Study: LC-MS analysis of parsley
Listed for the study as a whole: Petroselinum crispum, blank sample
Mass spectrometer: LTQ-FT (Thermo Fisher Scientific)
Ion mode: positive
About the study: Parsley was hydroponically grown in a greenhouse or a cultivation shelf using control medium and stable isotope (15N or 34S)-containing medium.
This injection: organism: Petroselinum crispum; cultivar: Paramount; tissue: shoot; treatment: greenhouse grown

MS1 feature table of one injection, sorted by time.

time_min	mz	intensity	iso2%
34.99	492.2078	2.7e4	-
34.99	474.1903	1.9e4	-
34.99	341.1226	1.9e4	-
34.99	353.0859	1.3e4	-
35.03	485.2380	7.6e4	-
35.03	485.1045	7.4e4	-
35.03	546.2409	5.6e4	-
35.03	430.1907	5.1e4	-
35.03	429.1389	4.2e4	-
35.03	419.1916	3.2e4	-
35.03	609.2002	2.8e4	-
35.03	390.2138	1.9e4	-
35.03	339.2004	1.5e4	-
35.03	508.2049	1.3e4	-
35.03	472.1738	1.2e4	-
35.09	610.3277	5.9e4	-
35.09	538.2866	3.3e4	-
35.09	471.2437	3.2e4	-
35.13	394.2437	6.7e4	-
35.13	814.3720	5.4e4	-
35.13	313.1641	4.7e4	-
35.13	326.1807	3.0e4	-
35.13	375.0924	2.4e4	-
35.19	433.1704	1.7e5	-
35.19	714.3909	1.7e5	-
35.19	661.3434	1.2e5	-
35.19	331.1747	8.2e4	-
35.19	469.2094	5.9e4	-
35.19	387.1416	3.1e4	-
35.19	420.1494	2.0e4	-
35.19	451.1840	1.8e4	-
35.19	372.2035	1.6e4	-
35.24	483.2090	1.1e5	-
35.24	415.1595	9.2e4	-
35.24	522.2180	8.4e4	-
35.24	374.2017	5.9e4	-
35.24	364.1601	5.3e4	-
35.24	500.2356	4.7e4	-
35.24	403.1952	2.2e4	-
35.24	489.1367	1.5e4	-
